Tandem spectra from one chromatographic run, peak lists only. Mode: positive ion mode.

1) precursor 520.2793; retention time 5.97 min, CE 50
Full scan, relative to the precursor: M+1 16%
mass;Height
70.0649;37
83.3893;8
192.5286;7
228.4057;100
228.4373;36

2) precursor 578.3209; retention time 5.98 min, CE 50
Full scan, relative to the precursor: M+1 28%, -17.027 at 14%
mass;Height
62.1925;6
70.0650;43
95.8081;5
97.4104;6
101.6887;7
119.4909;5
171.2697;6
228.4228;100
440.3037;6

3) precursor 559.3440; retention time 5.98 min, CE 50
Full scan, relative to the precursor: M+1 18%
mass;Height
70.0650;100
86.0964;66
95.0796;42
221.9980;44

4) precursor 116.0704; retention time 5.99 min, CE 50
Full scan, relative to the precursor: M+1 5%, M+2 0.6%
mass;Height
70.0650;100
116.0705;20

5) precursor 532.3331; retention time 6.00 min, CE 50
mass;Height
168.9759;33
228.3980;33
228.4239;100
241.4060;36
501.6379;44

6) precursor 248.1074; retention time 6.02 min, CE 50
mass;Height
70.0650;100
71.0683;52

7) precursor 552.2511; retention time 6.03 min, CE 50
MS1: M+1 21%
mass;Height
70.0649;100
95.0852;21
382.9393;20
543.2560;19

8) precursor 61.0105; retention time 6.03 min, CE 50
mass;Height
45.9870;10
47.7316;1
50.8482;1
53.0730;1
61.0105;100

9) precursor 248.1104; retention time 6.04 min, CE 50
mass;Height
70.0650;100
71.0683;55
248.1141;3

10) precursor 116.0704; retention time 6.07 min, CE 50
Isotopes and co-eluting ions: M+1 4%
mass;Height
70.0650;100
116.0705;23

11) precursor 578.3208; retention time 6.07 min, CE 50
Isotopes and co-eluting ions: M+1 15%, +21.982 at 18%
mass;Height
67.3794;9
70.0651;27
81.6629;14
84.2125;9
102.6003;9
228.4170;100
281.2068;10
525.4792;9

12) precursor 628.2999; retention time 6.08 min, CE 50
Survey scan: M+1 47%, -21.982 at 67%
mass;Height
70.0650;100
116.0708;42
279.1328;34
298.0392;46
385.0914;35
450.8183;37

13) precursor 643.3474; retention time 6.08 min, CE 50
mass;Height
70.0650;100
213.1265;55
450.8122;46
458.1670;42

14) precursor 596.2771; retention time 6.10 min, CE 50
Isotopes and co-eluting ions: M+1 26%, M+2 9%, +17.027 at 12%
mass;Height
70.0649;100
84.0440;10
99.3439;6
228.4062;35
247.1115;11

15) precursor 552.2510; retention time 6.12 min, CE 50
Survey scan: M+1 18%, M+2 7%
mass;Height
70.0652;100
196.9278;30
253.9235;26
297.7573;26

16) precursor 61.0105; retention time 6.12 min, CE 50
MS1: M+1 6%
mass;Height
42.0338;1
45.9871;11
61.0105;100

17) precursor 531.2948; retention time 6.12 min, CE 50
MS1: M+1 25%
mass;Height
72.0808;100
152.8547;74
260.7199;82
315.1547;87

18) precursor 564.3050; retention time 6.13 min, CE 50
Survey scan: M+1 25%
mass;Height
69.0252;64
70.0650;85
72.0807;100
75.0332;53
109.8680;66
116.0703;65
299.9992;59
375.3015;57
443.3215;62
517.1362;55

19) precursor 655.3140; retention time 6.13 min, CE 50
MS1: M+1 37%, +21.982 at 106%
mass;Height
70.0651;14
90.1681;7
119.7976;6
228.4098;100
228.4405;13
309.5114;6

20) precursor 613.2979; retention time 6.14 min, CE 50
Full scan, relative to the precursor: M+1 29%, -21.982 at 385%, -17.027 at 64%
mass;Height
108.0796;37
308.1593;100
328.1302;68
438.0830;38

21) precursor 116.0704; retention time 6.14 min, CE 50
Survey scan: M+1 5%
mass;Height
70.0650;100
116.0705;20

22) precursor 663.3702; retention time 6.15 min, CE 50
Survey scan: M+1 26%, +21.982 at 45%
mass;Height
70.0651;100
167.0340;26
172.1981;28
344.2669;30

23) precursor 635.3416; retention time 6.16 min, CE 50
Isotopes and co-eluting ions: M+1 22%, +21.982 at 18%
mass;Height
70.0649;100
123.1126;13
183.1484;22
346.2072;10

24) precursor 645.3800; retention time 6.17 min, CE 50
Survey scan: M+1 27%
mass;Height
70.0651;100
86.0963;20
183.1494;19
286.1763;14

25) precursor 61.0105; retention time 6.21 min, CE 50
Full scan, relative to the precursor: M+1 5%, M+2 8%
mass;Height
44.0260;4
45.9870;7
47.3797;3
61.0105;100

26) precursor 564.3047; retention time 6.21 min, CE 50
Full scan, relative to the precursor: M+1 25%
mass;Height
70.0652;89
221.1474;100
354.1176;87
481.5420;82

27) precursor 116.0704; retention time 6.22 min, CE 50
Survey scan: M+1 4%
mass;Height
70.0650;100
116.0704;20

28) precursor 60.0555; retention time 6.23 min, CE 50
mass;Height
43.0290;25
60.0555;100

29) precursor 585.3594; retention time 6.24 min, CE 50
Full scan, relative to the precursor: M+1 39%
mass;Height
70.0651;100
72.0808;46
125.0704;46
154.0739;55
209.1286;68
226.1545;94
232.0049;40
282.9370;36

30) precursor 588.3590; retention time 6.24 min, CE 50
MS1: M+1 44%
mass;Height
70.0652;100
86.0962;67
215.9244;53
496.2018;68
538.3039;62

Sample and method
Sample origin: Escherichia coli
Instrument: Thermo Orbitrap Exploris 240
Run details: strain: clinical isolate; time: 4 h; material: culture supernatant; treatment: untreated growth control
Study: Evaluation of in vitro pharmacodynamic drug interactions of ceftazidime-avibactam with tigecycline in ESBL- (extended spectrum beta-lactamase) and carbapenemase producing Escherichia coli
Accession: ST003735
